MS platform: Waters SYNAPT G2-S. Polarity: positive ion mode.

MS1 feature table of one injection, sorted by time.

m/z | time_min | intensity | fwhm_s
803.694 | 13.19 | 1.6e3 | 103
902.771 | 13.19 | 1.4e3 | 23
965.833 | 13.19 | 1.2e3 | 13
1142.328 | 13.19 | 1.2e3 | 10
406.216 | 13.19 | 1.1e3 | 26
357.067 | 13.20 | 3.1e3 | 84
281.050 | 13.20 | 2.5e3 | 91
1023.862 | 13.20 | 1.2e3 | 16
970.836 | 13.20 | 1.2e3 | 19
932.862 | 13.20 | 1.1e3 | 18
1023.850 | 13.22 | 1.7e3 | 80
840.755 | 13.22 | 1.3e3 | 10
875.736 | 13.22 | 1.3e3 | 20
304.895 | 13.25 | 2.7e3 | 193
539.492 | 13.25 | 2.6e3 | 130
647.593 | 13.25 | 1.6e3 | 110
737.667 | 13.25 | 1.1e3 | 10
209.052 | 13.26 | 1.9e3 | 128
894.832 | 13.26 | 1.5e3 | 72
929.806 | 13.26 | 1.4e3 | 20
887.857 | 13.26 | 1.3e3 | 93
431.086 | 13.28 | 2.4e3 | 84
895.711 | 13.28 | 1.9e3 | 5
915.768 | 13.28 | 1.5e3 | 75
957.806 | 13.28 | 1.4e3 | 12
1033.856 | 13.28 | 1.4e3 | 66
1021.838 | 13.28 | 1.3e3 | 19
868.806 | 13.28 | 1.3e3 | 59
341.304 | 13.28 | 1.2e3 | 24
945.801 | 13.28 | 1.2e3 | 28
522.459 | 13.28 | 1.1e3 | 13
409.403 | 13.28 | 1.0e3 | 15
949.800 | 13.30 | 2.1e3 | 19
887.861 | 13.30 | 1.2e3 | 12
966.824 | 13.30 | 1.2e3 | 4
404.793 | 13.30 | 1.0e3 | 12
934.787 | 13.32 | 3.1e3 | 154
407.852 | 13.32 | 1.8e3 | 144
836.764 | 13.32 | 1.7e3 | 122
928.793 | 13.32 | 1.6e3 | 28
929.778 | 13.32 | 1.5e3 | 54
669.651 | 13.32 | 1.3e3 | 4
995.821 | 13.32 | 1.2e3 | 14
866.729 | 13.33 | 1.9e3 | 122
870.703 | 13.33 | 1.8e3 | 13
825.737 | 13.33 | 1.4e3 | 10
634.582 | 13.33 | 1.3e3 | 57
977.812 | 13.33 | 1.1e3 | 12
1144.325 | 13.33 | 1.0e3 | 6
839.751 | 13.35 | 1.9e3 | 36
900.867 | 13.35 | 1.2e3 | 50
170.097 | 13.35 | 1.1e3 | 9
863.710 | 13.35 | 1.1e3 | 21
1011.850 | 13.35 | 1.1e3 | 9
731.477 | 13.35 | 1.0e3 | 10
927.829 | 13.37 | 2.9e3 | 150
450.242 | 13.37 | 1.6e3 | 129
959.812 | 13.37 | 1.4e3 | 70
902.751 | 13.37 | 1.3e3 | 16
261.131 | 13.37 | 1.3e3 | 70
1009.834 | 13.37 | 1.2e3 | 28
851.782 | 13.37 | 1.1e3 | 10
1059.869 | 13.37 | 1.1e3 | 10
873.774 | 13.39 | 2.2e3 | 122
930.882 | 13.39 | 1.6e3 | 98
429.849 | 13.39 | 1.3e3 | 10
838.776 | 13.39 | 1.2e3 | 14
997.833 | 13.39 | 1.2e3 | 32
893.831 | 13.41 | 3.5e3 | 121
367.335 | 13.41 | 3.0e3 | 106
618.578 | 13.41 | 1.4e3 | 27
929.819 | 13.41 | 1.3e3 | 19
824.762 | 13.41 | 1.2e3 | 22
963.816 | 13.41 | 1.1e3 | 31
500.311 | 13.41 | 1.1e3 | 13
913.807 | 13.43 | 3.3e3 | 116
838.696 | 13.43 | 1.6e3 | 120
844.679 | 13.43 | 1.6e3 | 18
943.791 | 13.43 | 1.5e3 | 27
964.828 | 13.43 | 1.3e3 | 43
568.023 | 13.43 | 1.1e3 | 9
788.679 | 13.45 | 3.2e3 | 178
865.726 | 13.45 | 2.8e3 | 156
298.877 | 13.45 | 2.5e3 | 204
590.521 | 13.45 | 2.1e3 | 115
841.769 | 13.45 | 1.9e3 | 20
965.816 | 13.45 | 1.6e3 | 74
961.812 | 13.45 | 1.6e3 | 114
837.766 | 13.45 | 1.5e3 | 120
865.762 | 13.45 | 1.3e3 | 41
632.569 | 13.45 | 1.1e3 | 9
852.712 | 13.46 | 3.1e3 | 50
828.812 | 13.46 | 1.5e3 | 88
970.848 | 13.46 | 1.4e3 | 21
231.033 | 13.46 | 1.3e3 | 57
903.815 | 13.46 | 1.1e3 | 33
999.850 | 13.46 | 1.1e3 | 11
856.841 | 13.46 | 1.1e3 | 10
833.737 | 13.46 | 1.1e3 | 5
744.688 | 13.48 | 1.8e3 | 122
915.778 | 13.48 | 1.4e3 | 26
952.816 | 13.48 | 1.2e3 | 15
936.802 | 13.50 | 3.5e3 | 151
922.783 | 13.50 | 2.9e3 | 149
608.566 | 13.50 | 2.7e3 | 113
931.775 | 13.50 | 2.5e3 | 151
919.768 | 13.50 | 2.4e3 | 126
928.834 | 13.50 | 2.0e3 | 122
591.573 | 13.50 | 1.5e3 | 85
422.833 | 13.50 | 1.4e3 | 99
961.824 | 13.50 | 1.3e3 | 12
1058.869 | 13.50 | 1.1e3 | 19
966.816 | 13.50 | 1.1e3 | 7
760.483 | 13.50 | 1.0e3 | 6
561.486 | 13.51 | 1.8e3 | 116
296.294 | 13.51 | 1.8e3 | 119
950.802 | 13.51 | 1.8e3 | 74
622.583 | 13.51 | 1.3e3 | 48
960.801 | 13.51 | 1.2e3 | 41
158.964 | 13.51 | 1.2e3 | 8
1063.885 | 13.51 | 1.1e3 | 9
262.893 | 13.54 | 3.1e3 | 167
479.821 | 13.54 | 3.1e3 | 200
911.740 | 13.54 | 2.5e3 | 18
435.810 | 13.54 | 2.0e3 | 120
547.470 | 13.54 | 1.8e3 | 115
842.645 | 13.54 | 1.3e3 | 21
985.837 | 13.54 | 1.2e3 | 65
977.815 | 13.54 | 1.2e3 | 11
945.788 | 13.54 | 1.2e3 | 11
947.779 | 13.54 | 1.2e3 | 9
576.505 | 13.56 | 2.9e3 | 120
619.565 | 13.56 | 2.3e3 | 121
602.520 | 13.56 | 2.2e3 | 121
838.775 | 13.56 | 1.4e3 | 14
677.641 | 13.56 | 1.4e3 | 78
222.927 | 13.56 | 1.0e3 | 9
220.934 | 13.58 | 3.5e3 | 230
774.663 | 13.58 | 2.4e3 | 179
339.288 | 13.58 | 2.1e3 | 170
969.834 | 13.58 | 1.9e3 | 115
940.836 | 13.58 | 1.7e3 | 59
955.818 | 13.58 | 1.7e3 | 50
650.422 | 13.58 | 1.2e3 | 6
635.594 | 13.59 | 2.8e3 | 108
913.751 | 13.59 | 1.9e3 | 8
951.821 | 13.59 | 1.9e3 | 25
954.815 | 13.59 | 1.5e3 | 104
599.501 | 13.59 | 1.4e3 | 81
592.570 | 13.59 | 1.4e3 | 58
952.801 | 13.59 | 1.4e3 | 45
1051.883 | 13.59 | 1.2e3 | 46
301.140 | 13.59 | 1.1e3 | 14
931.846 | 13.59 | 1.1e3 | 19
797.013 | 13.59 | 1.1e3 | 10
736.669 | 13.61 | 3.0e3 | 52
937.805 | 13.61 | 3.0e3 | 152
947.878 | 13.61 | 2.1e3 | 101
536.474 | 13.61 | 2.1e3 | 118
297.045 | 13.61 | 2.0e3 | 92
617.548 | 13.61 | 1.7e3 | 114
876.797 | 13.61 | 1.4e3 | 113
898.841 | 13.61 | 1.3e3 | 50
1010.938 | 13.61 | 1.2e3 | 18
966.812 | 13.61 | 1.2e3 | 25
537.525 | 13.61 | 1.1e3 | 9
621.579 | 13.63 | 2.9e3 | 111
735.170 | 13.63 | 2.2e3 | 62
926.783 | 13.63 | 2.0e3 | 13
359.795 | 13.63 | 2.0e3 | 121
329.279 | 13.63 | 1.9e3 | 120
427.388 | 13.63 | 1.8e3 | 121
373.098 | 13.63 | 1.8e3 | 88
866.806 | 13.63 | 1.8e3 | 42
663.625 | 13.63 | 1.8e3 | 113
843.655 | 13.63 | 1.6e3 | 9
499.977 | 13.63 | 1.5e3 | 24
952.789 | 13.63 | 1.5e3 | 44
914.882 | 13.63 | 1.4e3 | 81
819.622 | 13.63 | 1.4e3 | 23
509.656 | 13.63 | 1.4e3 | 16
875.851 | 13.63 | 1.3e3 | 45
395.387 | 13.63 | 1.2e3 | 48
743.685 | 13.64 | 3.1e3 | 148
521.455 | 13.64 | 3.1e3 | 97
372.101 | 13.64 | 2.9e3 | 79
730.976 | 13.64 | 1.8e3 | 45
343.131 | 13.64 | 1.8e3 | 20
878.812 | 13.64 | 1.7e3 | 68
950.818 | 13.64 | 1.5e3 | 24
1035.856 | 13.64 | 1.2e3 | 23
404.791 | 13.64 | 1.1e3 | 9
904.742 | 13.66 | 3.6e3 | 157
371.326 | 13.66 | 3.1e3 | 153
649.609 | 13.66 | 2.8e3 | 111
495.439 | 13.66 | 2.8e3 | 123
450.790 | 13.66 | 2.6e3 | 184
914.812 | 13.66 | 2.3e3 | 123
846.749 | 13.66 | 1.8e3 | 119
406.216 | 13.66 | 1.3e3 | 11
1037.869 | 13.66 | 1.3e3 | 60
952.835 | 13.66 | 1.2e3 | 9
932.861 | 13.66 | 1.1e3 | 25
809.731 | 13.66 | 1.1e3 | 22
1011.853 | 13.66 | 1.1e3 | 20
735.670 | 13.69 | 3.0e3 | 51
832.730 | 13.69 | 2.9e3 | 156
878.726 | 13.69 | 2.6e3 | 172
949.796 | 13.69 | 2.2e3 | 29
399.357 | 13.69 | 2.1e3 | 141
920.769 | 13.69 | 2.0e3 | 121
313.273 | 13.69 | 1.9e3 | 119
967.823 | 13.69 | 1.8e3 | 69
384.333 | 13.69 | 1.7e3 | 100
902.810 | 13.69 | 1.7e3 | 120
1049.872 | 13.69 | 1.4e3 | 88
946.786 | 13.69 | 1.4e3 | 106
311.098 | 13.69 | 1.3e3 | 9
981.838 | 13.69 | 1.3e3 | 65
912.870 | 13.69 | 1.1e3 | 22
953.808 | 13.70 | 2.1e3 | 122
510.458 | 13.70 | 1.8e3 | 115
932.777 | 13.70 | 1.8e3 | 121
930.843 | 13.70 | 1.8e3 | 108
965.823 | 13.70 | 1.7e3 | 7
813.734 | 13.70 | 1.3e3 | 21
648.593 | 13.70 | 1.3e3 | 6
957.793 | 13.70 | 1.3e3 | 31
522.458 | 13.70 | 1.3e3 | 28
905.832 | 13.70 | 1.3e3 | 75
341.304 | 13.70 | 1.2e3 | 32
1021.836 | 13.70 | 1.1e3 | 7
913.802 | 13.72 | 3.3e3 | 32
631.563 | 13.72 | 2.2e3 | 113
866.805 | 13.72 | 1.9e3 | 23
888.792 | 13.72 | 1.8e3 | 116
803.696 | 13.72 | 1.5e3 | 28
970.849 | 13.72 | 1.4e3 | 17
593.592 | 13.74 | 2.8e3 | 16
913.761 | 13.74 | 2.3e3 | 26
948.795 | 13.74 | 2.1e3 | 121
757.698 | 13.74 | 1.6e3 | 120
894.833 | 13.74 | 1.5e3 | 42
442.355 | 13.74 | 1.4e3 | 51
650.616 | 13.74 | 1.4e3 | 55
591.576 | 13.74 | 1.4e3 | 14
995.824 | 13.74 | 1.2e3 | 31
1058.866 | 13.74 | 1.2e3 | 13
963.826 | 13.74 | 1.1e3 | 7
218.867 | 13.76 | 3.5e3 | 191
927.797 | 13.76 | 2.4e3 | 14
615.577 | 13.76 | 1.8e3 | 13
1157.346 | 13.76 | 1.7e3 | 18
915.820 | 13.76 | 1.4e3 | 52
732.661 | 13.76 | 1.2e3 | 18
346.846 | 13.76 | 1.2e3 | 19
553.347 | 13.76 | 1.1e3 | 7
244.867 | 13.77 | 3.3e3 | 137
927.784 | 13.77 | 2.6e3 | 14
939.799 | 13.77 | 2.3e3 | 73
951.827 | 13.77 | 1.7e3 | 15
897.836 | 13.77 | 1.6e3 | 88
979.823 | 13.77 | 1.4e3 | 34
436.856 | 13.77 | 1.3e3 | 23
156.890 | 13.79 | 3.4e3 | 114
946.873 | 13.79 | 3.3e3 | 101
594.551 | 13.79 | 2.3e3 | 109
943.787 | 13.79 | 1.6e3 | 22
949.762 | 13.79 | 1.5e3 | 24
947.779 | 13.79 | 1.3e3 | 7
950.793 | 13.79 | 1.3e3 | 20
957.805 | 13.79 | 1.2e3 | 27
901.813 | 13.79 | 1.2e3 | 16
932.794 | 13.79 | 1.2e3 | 16
974.814 | 13.79 | 1.2e3 | 26
945.792 | 13.79 | 1.2e3 | 14
945.862 | 13.81 | 2.9e3 | 113
282.904 | 13.81 | 2.6e3 | 205
633.579 | 13.81 | 2.3e3 | 117
218.906 | 13.81 | 1.9e3 | 147
939.826 | 13.81 | 1.9e3 | 16
204.889 | 13.81 | 1.8e3 | 149
186.922 | 13.81 | 1.7e3 | 25
295.193 | 13.81 | 1.6e3 | 127
478.820 | 13.81 | 1.6e3 | 119
490.805 | 13.81 | 1.6e3 | 22
416.340 | 13.81 | 1.4e3 | 9
158.928 | 13.81 | 1.2e3 | 10
1084.883 | 13.81 | 1.1e3 | 12
450.368 | 13.81 | 1.1e3 | 8
228.893 | 13.83 | 3.6e3 | 127
346.867 | 13.83 | 3.1e3 | 78
232.926 | 13.83 | 3.0e3 | 38
344.874 | 13.83 | 2.9e3 | 21
364.834 | 13.83 | 2.4e3 | 128
429.347 | 13.83 | 2.2e3 | 125
830.670 | 13.83 | 2.0e3 | 8
904.828 | 13.83 | 2.0e3 | 121
360.847 | 13.83 | 2.0e3 | 79
436.355 | 13.83 | 2.0e3 | 97
234.883 | 13.83 | 1.8e3 | 129
850.779 | 13.83 | 1.7e3 | 78
929.788 | 13.83 | 1.6e3 | 23
862.782 | 13.83 | 1.6e3 | 65
914.763 | 13.83 | 1.5e3 | 38
771.647 | 13.83 | 1.5e3 | 112
915.803 | 13.83 | 1.4e3 | 10
202.931 | 13.83 | 1.3e3 | 25
964.822 | 13.83 | 1.2e3 | 11
985.827 | 13.83 | 1.1e3 | 8
362.840 | 13.85 | 2.4e3 | 126
302.819 | 13.85 | 2.2e3 | 123
462.370 | 13.85 | 1.5e3 | 25
324.325 | 13.85 | 1.4e3 | 117
813.543 | 13.85 | 1.4e3 | 48
940.802 | 13.85 | 1.4e3 | 6
824.762 | 13.85 | 1.3e3 | 23
241.235 | 13.85 | 1.2e3 | 36
174.900 | 13.87 | 3.2e3 | 170
870.699 | 13.87 | 1.7e3 | 20
962.815 | 13.87 | 1.3e3 | 78
959.799 | 13.87 | 1.3e3 | 11
789.680 | 13.87 | 1.1e3 | 67
932.764 | 13.87 | 1.1e3 | 11
970.842 | 13.87 | 1.1e3 | 6
229.893 | 13.87 | 1.1e3 | 8
449.365 | 13.89 | 1.9e3 | 124
860.774 | 13.89 | 1.6e3 | 12
915.774 | 13.89 | 1.4e3 | 18
827.748 | 13.89 | 1.4e3 | 9
937.756 | 13.89 | 1.2e3 | 16
838.777 | 13.89 | 1.1e3 | 17
172.862 | 13.90 | 2.8e3 | 178
188.916 | 13.90 | 2.7e3 | 129
803.651 | 13.90 | 1.2e3 | 16
888.740 | 13.90 | 1.1e3 | 23
430.353 | 13.90 | 1.1e3 | 5
423.350 | 13.92 | 2.3e3 | 47
927.766 | 13.92 | 2.3e3 | 10
939.778 | 13.92 | 2.0e3 | 13
949.805 | 13.92 | 1.6e3 | 8
585.522 | 13.92 | 1.0e3 | 12
875.726 | 13.94 | 1.4e3 | 100
212.864 | 13.95 | 2.5e3 | 15
921.730 | 13.95 | 2.2e3 | 201
370.835 | 13.95 | 1.8e3 | 13
356.856 | 13.95 | 1.7e3 | 13
256.911 | 13.95 | 1.3e3 | 14
358.853 | 13.95 | 1.1e3 | 13
911.741 | 13.98 | 2.8e3 | 23
149.952 | 13.98 | 2.6e3 | 16
869.694 | 13.98 | 2.6e3 | 11
895.713 | 13.98 | 2.6e3 | 29
372.829 | 13.98 | 2.5e3 | 13
198.890 | 13.98 | 1.9e3 | 13
374.828 | 13.98 | 1.6e3 | 14
252.861 | 13.98 | 1.4e3 | 11
260.889 | 13.98 | 1.4e3 | 14
107.960 | 13.98 | 1.3e3 | 14
919.713 | 13.98 | 1.2e3 | 22
295.882 | 13.98 | 1.1e3 | 11
142.949 | 13.98 | 1.0e3 | 12
266.845 | 14.00 | 3.7e3 | 12
262.851 | 14.00 | 3.6e3 | 10
901.755 | 14.00 | 3.4e3 | 140
843.679 | 14.00 | 3.3e3 | 21
909.728 | 14.00 | 3.1e3 | 7
196.891 | 14.00 | 3.1e3 | 14
256.894 | 14.00 | 2.3e3 | 16
146.938 | 14.00 | 2.1e3 | 14
184.862 | 14.00 | 2.0e3 | 134
151.950 | 14.00 | 1.8e3 | 15
140.953 | 14.00 | 1.5e3 | 14
268.843 | 14.00 | 1.5e3 | 9
153.949 | 14.00 | 1.1e3 | 13
212.905 | 14.00 | 1.0e3 | 10
270.887 | 14.00 | 9.5e2 | 10
789.635 | 14.00 | 9.4e2 | 10
105.963 | 14.02 | 2.2e3 | 17
651.532 | 14.02 | 2.0e3 | 18
817.662 | 14.02 | 2.0e3 | 50
214.863 | 14.02 | 1.7e3 | 14
190.872 | 14.02 | 1.6e3 | 95
102.970 | 14.02 | 1.6e3 | 31
274.863 | 14.02 | 1.4e3 | 14
856.681 | 14.02 | 1.3e3 | 11
836.540 | 14.02 | 1.3e3 | 18
738.471 | 14.02 | 9.4e2 | 7
381.251 | 14.02 | 8.5e2 | 11
272.866 | 14.03 | 2.6e3 | 15
258.890 | 14.03 | 1.8e3 | 15
494.645 | 14.03 | 9.2e2 | 7
812.540 | 14.05 | 2.5e3 | 142
902.758 | 14.05 | 1.9e3 | 39
175.119 | 14.05 | 1.5e3 | 24
222.996 | 14.05 | 1.1e3 | 20
339.197 | 14.05 | 8.1e2 | 8
422.832 | 14.05 | 7.5e2 | 21
162.969 | 14.07 | 1.6e3 | 135
245.867 | 14.07 | 7.9e2 | 16
